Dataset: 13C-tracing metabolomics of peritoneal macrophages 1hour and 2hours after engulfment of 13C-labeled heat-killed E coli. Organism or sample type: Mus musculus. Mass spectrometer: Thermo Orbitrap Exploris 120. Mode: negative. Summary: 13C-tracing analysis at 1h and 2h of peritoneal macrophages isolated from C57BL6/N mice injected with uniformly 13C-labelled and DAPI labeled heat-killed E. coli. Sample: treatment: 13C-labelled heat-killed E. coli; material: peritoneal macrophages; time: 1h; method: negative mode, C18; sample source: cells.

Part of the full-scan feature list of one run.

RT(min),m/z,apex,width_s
1.82,342.001,1.3e5,5
1.82,281.088,1.3e5,6
1.82,333.156,9.3e4,5
1.82,225.113,8.8e4,9
1.82,101.061,7.9e4,16
1.82,503.108,6.7e4,6
1.82,73.029,6.3e4,9
1.82,342.999,5.7e4,4
1.82,357.155,5.5e4,4
1.82,206.944,5.5e4,2
1.83,146.025,2.3e5,4
1.83,305.161,2.0e5,3
1.83,306.991,1.6e5,6
1.83,773.309,1.2e5,1
1.83,633.149,1.2e5,1
1.83,329.161,8.7e4,8
1.83,381.048,8.4e4,4
1.83,128.010,8.0e4,5
1.83,329.109,6.5e4,4
1.83,281.139,5.4e4,1
1.83,362.970,2.1e5,2
1.83,318.980,1.9e5,2
1.83,249.153,1.8e5,2
1.83,341.002,1.6e5,4
1.83,569.201,1.4e5,1
1.83,343.125,1.1e5,4
1.83,74.025,8.4e4,76
1.83,223.064,7.8e4,5
1.83,601.211,6.9e4,1
1.83,261.098,5.8e4,4
1.83,279.048,2.0e5,5
1.83,135.045,1.5e5,5
1.83,445.138,1.4e5,5
1.83,151.040,1.1e5,6
1.83,337.009,9.2e4,5
1.83,325.148,8.3e4,2
1.83,373.187,8.3e4,7
1.83,365.939,6.6e4,7
1.83,347.244,5.7e4,2
1.83,245.103,5.5e4,5
1.83,137.892,5.3e4,2
1.84,301.096,5.9e5,6
1.84,215.092,4.2e5,2
1.84,278.051,2.6e5,6
1.84,118.927,2.4e5,10
1.84,227.129,2.2e5,8
1.84,363.943,8.9e4,7
1.84,351.052,8.0e4,5
1.84,229.108,7.3e4,6
1.84,68.996,7.3e4,36
1.84,395.192,7.1e4,1
1.84,176.884,5.9e4,2
1.84,283.110,5.7e4,1
1.84,321.156,5.6e4,2
1.84,447.134,2.3e5,2
1.84,307.065,1.7e5,5
1.84,155.071,1.5e5,8
1.84,357.014,1.4e5,5
1.84,277.057,8.7e4,5
1.84,221.129,7.1e4,3
1.84,313.129,7.0e4,3
1.84,341.109,5.3e4,5
1.85,301.103,1.8e5,5
1.85,102.957,1.6e5,10
1.85,297.065,1.5e5,6
1.85,363.202,1.1e5,3
1.85,146.966,1.1e5,14
1.85,143.071,1.1e5,19
1.85,253.108,8.1e4,6
1.85,304.990,6.8e4,9
1.85,482.262,2.5e5,1
1.85,342.101,1.7e5,1
1.85,239.071,1.7e5,2
1.85,267.160,1.5e5,3
1.85,99.045,1.2e5,8
1.85,406.130,1.0e5,9
1.85,303.182,9.5e4,7
1.85,345.156,8.0e4,12
1.85,435.203,7.4e4,2
1.85,299.186,6.7e4,5
1.85,384.968,6.2e4,5
1.85,573.292,5.9e4,2
1.85,336.021,5.9e4,5
1.85,385.171,5.6e4,5
1.86,165.041,5.7e5,1
1.86,412.967,4.2e5,2
1.86,368.977,3.0e5,1
1.86,310.164,2.8e5,2
1.86,278.153,2.1e5,2
1.86,300.135,2.0e5,1
1.86,264.158,1.3e5,1
1.86,339.164,1.2e5,3
1.86,225.150,1.0e5,9
1.86,421.187,8.2e4,1
1.86,284.108,8.1e4,10
1.86,420.153,7.1e4,3
1.86,287.114,6.2e4,6
1.86,302.132,6.1e4,2
1.86,399.919,5.4e4,2
1.86,165.837,2.0e5,13
1.86,327.164,1.7e5,2
1.86,225.062,1.5e5,2
1.86,361.151,1.4e5,2
1.86,301.129,1.3e5,3
1.86,277.144,9.6e4,1
1.86,655.238,8.8e4,2
1.86,359.171,8.7e4,8
1.86,237.117,8.3e4,1
1.86,303.991,7.3e4,6
1.86,419.247,7.2e4,8
1.86,297.036,7.2e4,4
1.86,163.076,7.0e4,4
1.86,327.145,5.7e4,4
1.86,172.958,5.4e4,3
1.87,201.150,6.2e5,2
1.87,201.113,1.5e5,2
1.87,94.925,1.3e5,10
1.87,315.145,1.2e5,6
1.87,324.179,1.1e5,2
1.87,209.103,8.8e4,11
1.87,213.056,8.4e4,2
1.87,265.093,6.6e4,6
1.87,156.991,5.5e4,3
1.87,241.039,5.4e4,4
1.87,174.887,1.5e5,7
1.87,487.255,1.2e5,2
1.87,221.114,9.4e4,3
1.87,387.202,6.8e4,7
1.87,144.045,3.5e5,2
1.87,89.024,2.6e5,14
1.87,182.989,2.4e5,4
1.87,347.171,1.6e5,2
1.87,320.190,1.4e5,2
1.87,223.028,1.2e5,1
1.87,263.129,1.0e5,2
1.87,193.087,7.9e4,2
1.87,347.047,7.7e4,8
1.87,162.931,7.0e4,9
1.87,200.137,6.8e4,2
1.87,483.100,5.8e4,3
1.88,337.018,1.6e5,6
1.88,587.308,1.2e5,2
1.88,283.155,1.1e5,7
1.88,106.041,1.0e5,3
1.88,94.981,1.0e5,14
1.88,341.179,1.0e5,2
1.88,167.837,9.9e4,5
1.88,273.171,9.4e4,4
1.88,143.916,6.4e4,2
1.88,255.124,5.3e4,3
1.88,345.050,5.6e5,8
1.88,335.021,3.4e5,6
1.88,209.155,2.1e5,1
1.88,295.137,1.8e5,2
1.88,201.906,1.3e5,8
1.88,462.963,9.2e4,1
1.88,265.142,9.1e4,2
1.88,221.128,8.2e4,4
1.88,338.060,7.5e4,7
1.88,361.187,6.9e4,3
1.88,213.113,6.9e4,5
1.88,293.179,5.9e4,1
1.89,253.093,4.8e5,9
1.89,313.115,3.9e5,8
1.89,238.098,1.8e5,9
1.89,239.092,1.4e5,2
1.89,476.979,1.4e5,2
1.89,239.129,1.3e5,4
1.89,284.103,1.0e5,8
1.89,275.072,9.7e4,8
1.89,118.933,9.5e4,10
1.89,169.834,8.8e4,4
1.89,346.049,8.3e4,6
1.89,371.207,7.7e4,5
1.89,353.179,5.3e4,2
1.89,283.137,3.2e5,2
1.89,289.070,1.3e5,5
1.89,392.977,1.1e5,2
1.89,249.113,8.2e4,2
1.89,254.093,6.6e4,6
1.89,298.119,6.3e4,6
1.89,526.352,5.6e4,2
1.89,357.174,5.5e4,2
1.90,270.208,5.5e5,2
1.90,103.040,4.6e5,3
1.90,534.984,3.2e5,2
1.90,506.990,1.8e5,1
1.90,92.928,1.7e5,10
1.90,287.223,1.4e5,4
1.90,305.033,1.3e5,5
1.90,442.994,1.2e5,1
1.90,566.383,1.0e5,9
1.90,271.155,9.7e4,7
1.90,229.108,8.8e4,2
1.90,449.130,8.3e4,4
1.90,540.367,7.3e4,9
1.90,162.100,6.6e4,6
1.90,366.222,3.9e5,4
1.90,601.323,2.5e5,2
1.90,256.846,1.5e5,7
